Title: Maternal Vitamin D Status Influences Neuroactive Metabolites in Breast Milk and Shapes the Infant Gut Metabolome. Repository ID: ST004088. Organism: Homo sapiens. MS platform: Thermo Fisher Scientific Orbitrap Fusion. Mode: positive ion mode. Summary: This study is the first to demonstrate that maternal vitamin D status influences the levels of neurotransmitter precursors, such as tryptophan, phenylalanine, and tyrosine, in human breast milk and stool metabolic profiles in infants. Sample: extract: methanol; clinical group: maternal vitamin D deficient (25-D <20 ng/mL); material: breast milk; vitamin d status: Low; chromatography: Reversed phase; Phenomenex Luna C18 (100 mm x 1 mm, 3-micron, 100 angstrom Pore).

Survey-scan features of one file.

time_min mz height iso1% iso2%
10.19 371.229 1.2e4 - -
10.22 371.402 1.2e4 - -
10.24 393.140 1.3e4 - -
10.25 371.299 7.6e4 - -
10.25 371.229 1.5e4 - -
10.28 372.304 2.0e4 - -
10.29 371.292 2.1e4 - -
10.30 173.081 1.3e4 - -
10.31 371.344 1.9e4 - -
10.32 371.301 7.7e4 - -
10.34 182.075 1.7e4 - -
10.36 371.262 1.6e4 - -
10.37 261.131 5.7e4 14 -
10.37 256.175 5.2e4 14 -
10.37 133.086 1.4e4 - -
10.37 369.319 1.4e4 - -
10.38 371.348 1.3e4 - -
10.40 135.102 2.2e4 - -
10.44 371.300 6.9e4 - -
10.45 371.332 6.4e4 - -
10.46 242.011 2.1e4 - -
10.46 371.268 1.3e4 - -
10.47 244.011 1.3e4 - -
10.48 371.344 1.6e4 - -
10.50 371.300 7.4e4 28 -
10.51 371.290 2.3e4 - -
10.51 371.226 1.1e4 - -
10.53 371.365 1.8e4 - -
10.54 467.261 2.3e4 62 -
10.57 298.186 2.1e4 - -
10.57 371.288 1.9e4 - -
10.57 253.128 1.9e4 - -
10.62 209.138 2.8e4 - -
10.63 254.196 2.1e4 - -
10.66 371.264 1.8e4 - -
10.67 371.300 8.6e4 26 -
10.67 171.102 1.5e4 - -
10.69 371.228 1.2e4 - -
10.74 413.141 3.7e4 22 -
10.74 379.221 1.2e4 - -
10.74 173.081 1.1e4 - -
10.76 165.983 1.3e4 - -
10.83 371.300 7.5e4 - -
10.83 371.401 1.2e4 - -
10.86 268.175 1.5e4 - -
10.87 223.118 1.4e4 - -
10.87 171.102 1.4e4 - -
10.89 305.157 6.3e4 15 -
10.89 372.303 1.6e4 - -
10.92 369.319 1.3e4 - -
10.92 165.983 1.2e4 - -
10.95 155.994 1.2e4 - -
10.97 372.304 2.0e4 - -
10.98 203.650 1.8e4 - -
10.98 466.279 1.7e4 - -
10.98 523.803 1.1e4 - -
10.99 465.611 5.5e4 60 -
11.00 171.102 1.7e4 - -
11.00 372.303 1.5e4 - -
11.02 371.340 2.3e4 - -
11.04 342.212 2.7e4 - -
11.06 297.154 1.6e4 - -
11.07 412.254 1.6e4 - -
11.07 367.197 1.5e4 - -
11.07 314.181 1.2e4 - -
11.09 373.269 2.2e4 - -
11.09 165.983 1.1e4 - -
11.11 238.180 1.7e4 - -
11.14 371.301 7.5e4 26 -
11.14 572.329 1.2e4 - -
11.15 253.165 5.5e4 - -
11.18 298.222 5.4e4 - -
11.20 111.020 8.0e4 - -
11.21 199.988 4.6e4 - -
11.21 636.357 2.8e4 - -
11.21 143.040 2.0e4 - -
11.21 223.096 1.8e4 - -
11.21 273.185 1.7e4 - -
11.21 171.102 1.6e4 - -
11.21 165.983 1.2e4 - -
11.22 371.277 1.3e4 - -
11.23 173.081 1.5e4 - -
11.23 176.013 1.4e4 - -
11.24 171.993 2.7e4 - -
11.24 217.107 2.1e4 - -
11.24 324.179 1.7e4 - -
11.24 280.162 1.7e4 - -
11.24 158.118 1.4e4 - -
11.24 148.977 2.4e4 - -
11.24 354.136 2.2e4 - -
11.24 133.975 1.9e4 - -
11.24 120.024 1.5e4 - -
11.24 188.958 1.5e4 - -
11.24 303.884 1.5e4 - -
11.24 377.326 1.2e4 - -
11.24 329.206 1.2e4 - -
11.24 254.949 1.1e4 - -
11.24 636.859 1.1e4 - -
11.25 349.183 9.2e4 - -
11.25 174.953 2.1e4 - -
11.25 174.112 1.4e4 - -
11.26 236.939 3.5e4 - -
11.26 371.286 1.9e4 - -
11.26 198.128 1.6e4 - -
11.26 176.952 1.5e4 - -
11.26 418.380 1.5e4 - -
11.26 216.087 1.3e4 - -
11.26 365.157 2.8e4 - -
11.26 165.983 1.6e4 - -
11.27 130.966 3.1e4 - -
11.27 433.019 1.7e4 - -
11.27 356.192 1.5e4 - -
11.27 157.086 1.4e4 - -
11.28 173.545 1.8e4 - -
11.28 172.956 6.3e4 - -
11.28 158.003 5.6e4 - -
11.28 130.008 2.5e4 - -
11.28 125.986 2.1e4 - -
11.28 159.965 2.0e4 - -
11.28 593.157 1.9e4 39 -
11.28 371.263 1.8e4 - -
11.28 521.118 1.5e4 - -
11.28 350.187 1.4e4 - -
11.28 203.971 1.3e4 - -
11.29 131.974 5.7e4 - -
11.29 201.008 4.0e4 - -
11.29 330.228 3.7e4 - -
11.29 232.980 2.0e4 - -
11.29 311.134 1.9e4 - -
11.29 171.101 1.7e4 - -
11.29 155.993 1.2e4 - -
11.29 149.081 1.2e4 - -
11.30 229.003 9.4e4 8 -
11.30 200.972 4.8e4 25 -
11.30 328.160 2.6e4 - -
11.30 516.237 2.2e4 - -
11.30 271.050 2.0e4 - -
11.30 173.546 1.3e4 - -
11.30 372.101 1.3e4 - -
11.31 114.972 3.9e4 - -
11.31 371.337 2.6e4 - -
11.31 111.968 2.5e4 - -
11.31 197.128 2.3e4 - -
11.31 242.982 1.7e4 - -
11.31 393.290 1.3e4 - -
11.32 371.401 1.5e4 - -
11.35 371.297 4.9e4 - -
11.38 411.222 1.4e4 - -
11.38 428.249 1.3e4 - -
11.40 260.186 5.4e4 15 -
11.41 456.280 1.9e4 - -
11.42 371.293 2.3e4 - -
11.42 262.013 1.1e4 - -
11.43 223.154 2.7e4 - -
11.43 312.202 2.5e4 - -
11.43 267.144 1.4e4 - -
11.43 284.170 1.2e4 - -
11.44 341.181 2.5e4 - -
11.45 386.238 3.7e4 23 -
11.45 358.207 3.0e4 20 -
11.45 268.212 1.6e4 - -
11.48 371.368 1.5e4 - -
11.49 287.081 2.2e4 - -
11.49 371.289 1.4e4 - -
11.50 201.976 1.1e4 - -
11.53 297.191 4.9e4 16 -
11.53 314.217 2.2e4 - -
11.54 371.262 1.3e4 - -
11.56 342.249 5.3e4 - -
11.58 393.209 6.1e4 18 -
11.58 409.183 1.8e4 - -
11.59 156.048 1.2e4 - -
11.60 372.304 2.1e4 - -
11.60 390.259 1.2e4 - -
11.60 430.243 1.4e4 - -
11.62 377.145 1.4e4 - -
11.63 372.303 2.0e4 - -
11.65 372.186 2.7e4 - -
11.65 371.339 2.1e4 - -
11.65 371.367 1.6e4 - -
11.67 355.160 1.7e4 - -
11.67 472.275 1.3e4 - -
11.67 500.306 1.2e4 - -
11.70 371.301 7.6e4 - -
11.73 155.994 1.2e4 - -
11.76 402.233 2.8e4 - -
11.76 430.264 1.8e4 - -
11.76 371.367 1.5e4 - -
11.77 385.207 1.8e4 - -
11.80 541.280 1.4e4 - -
11.80 371.400 1.2e4 - -
11.83 371.300 5.9e4 - -
11.83 438.239 1.1e4 - -
11.85 328.197 1.4e4 - -
11.86 437.235 5.5e4 - -
11.86 267.180 4.0e4 - -
11.86 193.143 1.7e4 - -
11.86 371.362 1.1e4 - -
11.87 341.217 5.2e4 17 -
11.87 386.275 4.3e4 28 -
11.87 312.238 3.6e4 - -
11.87 342.249 1.8e4 - -
11.87 356.228 1.7e4 - -
11.87 453.209 1.7e4 - -
11.87 238.201 1.2e4 - -
11.87 370.243 1.1e4 - -
11.87 358.244 4.5e4 16 -
11.87 541.881 1.3e4 - -
11.88 372.304 1.7e4 - -
11.90 371.345 1.5e4 - -
11.91 171.101 1.1e4 - -
11.92 371.400 1.2e4 - -
11.93 369.319 1.6e4 - -
11.93 185.117 1.4e4 - -
11.93 544.332 1.4e4 - -
11.93 499.274 1.2e4 - -
11.96 371.301 7.1e4 - -
11.98 371.338 2.3e4 - -
11.98 165.983 1.4e4 - -
11.99 416.212 2.9e4 25 -
11.99 399.186 2.0e4 - -
12.01 324.202 1.3e4 - -
12.01 171.102 1.2e4 - -
12.03 186.149 1.5e4 - -
12.03 371.293 1.3e4 - -
12.04 474.290 1.9e4 24 -
12.04 372.301 1.4e4 - -
12.05 481.261 4.8e4 19 -
12.05 446.259 2.7e4 24 -
12.05 429.233 2.4e4 - -
12.06 497.235 1.3e4 - -
12.10 146.060 2.4e4 - -
12.12 402.269 4.2e4 - -
12.12 400.254 1.2e4 - -
12.13 385.243 4.9e4 20 -
12.14 116.107 5.1e4 - -
12.14 430.301 3.7e4 22 -
12.14 355.196 1.2e4 - -
12.16 372.304 1.6e4 - -
12.16 358.244 1.4e4 - -
12.17 371.288 1.4e4 - -
12.17 372.223 1.4e4 - -
12.19 372.304 1.8e4 - -
12.19 386.275 1.3e4 - -
12.20 341.217 1.2e4 - -
12.21 311.206 4.8e4 16 -
12.21 356.264 4.4e4 - -
12.22 371.300 7.4e4 - -
12.24 190.050 2.4e4 - -
12.25 186.222 1.2e4 - -
12.26 460.238 2.2e4 - -
12.27 165.983 1.2e4 - -
12.28 206.083 2.3e4 - -
12.29 473.259 2.7e4 - -
12.29 541.261 1.6e4 - -
12.29 279.116 1.2e4 - -
12.29 490.285 3.3e4 - -
12.29 443.212 1.6e4 - -
12.30 371.345 1.4e4 - -
12.31 525.287 4.4e4 25 -
12.31 518.316 2.3e4 - -
12.31 237.170 1.1e4 - -
12.32 371.365 1.9e4 - -
12.35 372.304 1.7e4 - -
12.36 232.027 4.8e4 12 -
12.36 446.296 3.8e4 - -
12.36 201.976 1.3e4 - -
12.37 474.327 2.2e4 31 -
12.38 429.269 3.6e4 30 -
12.38 171.102 1.4e4 - -
12.38 371.401 1.2e4 - -
12.40 165.983 1.2e4 - -
12.41 371.301 7.5e4 23 -
12.42 370.243 1.4e4 - -
12.47 371.368 1.5e4 - -
12.47 171.101 1.2e4 - -
12.48 371.300 5.5e4 - -
12.48 534.311 2.4e4 - -
12.49 372.259 5.7e4 17 -
12.49 355.233 5.1e4 19 -
12.49 371.336 2.7e4 - -
12.49 402.269 1.3e4 - -
12.50 400.290 3.9e4 - -
12.50 517.285 1.9e4 - -
12.50 487.238 1.4e4 - -
12.51 371.348 1.4e4 - -
12.52 488.242 1.2e4 - -
12.52 569.313 2.6e4 - -
12.52 562.342 1.8e4 - -
12.53 211.144 1.7e4 - -
12.54 504.264 1.8e4 - -
12.57 518.353 2.1e4 - -
12.60 326.254 1.5e4 - -
12.60 165.983 1.4e4 - -
12.60 371.348 1.3e4 - -
12.61 490.322 3.6e4 20 -
12.61 281.196 2.2e4 - -
12.62 473.295 3.0e4 - -
12.63 371.365 1.9e4 - -
12.65 296.183 1.5e4 31 -
12.66 591.358 8.4e4 - -
12.66 636.415 4.8e4 - -
12.66 609.387 3.2e4 - -
12.67 613.339 1.5e4 - -
12.67 165.983 1.4e4 - -
12.69 371.301 7.6e4 23 -
12.69 592.361 2.8e4 - -
12.69 202.126 1.2e4 - -
12.69 637.419 2.0e4 - -
12.69 578.337 1.8e4 38 -
12.69 186.222 1.2e4 - -
12.69 446.296 1.1e4 - -
12.70 386.238 1.6e4 - -
12.70 369.212 1.5e4 - -
12.70 561.311 1.4e4 - -
12.70 606.369 1.2e4 - -
12.71 416.285 5.3e4 30 -
12.72 371.262 1.5e4 - -
12.72 548.291 1.3e4 - -
12.72 414.270 1.2e4 - -
12.73 399.259 4.8e4 - -
12.73 531.264 1.3e4 - -
12.73 429.269 1.3e4 - -
12.73 251.149 1.2e4 - -
12.75 444.316 3.0e4 27 -
12.75 165.983 1.3e4 - -
12.76 371.278 1.1e4 - -
12.77 146.961 3.8e4 - -
12.80 534.348 2.6e4 24 -
12.80 562.379 1.7e4 - -
12.80 172.133 1.6e4 - -
12.80 363.254 1.5e4 - -
12.81 517.321 2.6e4 30 -
12.82 318.196 5.9e4 31 -
12.82 635.384 2.5e4 37 -
12.83 269.034 1.2e4 - -
12.84 270.042 1.6e4 - -
12.85 180.067 1.4e4 - -
12.85 272.043 1.2e4 - -
12.86 201.976 1.3e4 - -
12.87 371.301 7.4e4 29 -
12.88 177.127 1.9e4 - -
12.88 342.249 1.3e4 - -
12.88 622.363 1.2e4 - -
12.89 371.366 1.2e4 - -
12.90 325.024 3.8e4 - -
12.90 370.280 2.1e4 - -
12.90 171.102 1.5e4 - -
12.91 185.081 7.7e4 - -
12.91 139.075 7.0e4 - -
12.91 280.027 1.7e4 - -
12.91 165.983 1.5e4 - -
12.92 323.054 2.1e4 - -
12.92 282.027 1.3e4 - -
12.93 460.311 4.7e4 - -
12.93 325.222 2.5e4 - -
12.94 430.264 1.2e4 - -
12.95 443.285 4.2e4 - -
12.95 371.369 1.4e4 - -
12.96 461.315 1.4e4 - -
12.96 369.319 1.2e4 - -
12.97 371.301 6.7e4 - -
12.97 340.209 3.8e4 34 -
12.97 488.342 2.3e4 30 -
12.97 578.374 2.0e4 - -
12.98 348.722 1.7e4 - -
12.98 561.347 1.7e4 - -
13.00 262.038 1.3e4 - -
13.02 371.366 1.6e4 - -
13.03 171.102 1.1e4 - -
13.06 371.301 6.7e4 26 -
13.07 165.983 1.6e4 - -
13.11 371.264 1.4e4 - -
13.11 371.288 1.2e4 - -
13.13 371.301 7.1e4 - -
13.13 370.735 1.1e4 - -
13.14 504.337 4.2e4 - -
13.14 487.311 3.6e4 29 -
13.14 369.248 3.5e4 - -
13.14 362.223 2.3e4 - -
13.14 414.306 2.2e4 - -
13.14 622.400 1.2e4 - -
13.16 386.275 2.7e4 - -
13.16 372.304 1.7e4 - -
13.18 532.369 1.9e4 - -
13.18 185.117 1.2e4 - -
13.18 505.341 1.1e4 - -
13.19 171.102 1.2e4 - -
13.20 274.038 1.7e4 - -
13.22 149.071 1.2e4 - -
13.22 232.170 1.4e4 - -
13.22 171.102 1.3e4 - -
13.23 372.304 1.6e4 - -
13.25 293.196 2.0e4 - -
13.25 384.235 1.8e4 41 -
13.25 219.099 2.4e4 - -
13.26 239.164 2.4e4 - -
13.26 252.189 1.9e4 - -
13.27 179.107 7.5e4 - -
13.27 267.159 2.1e4 - -
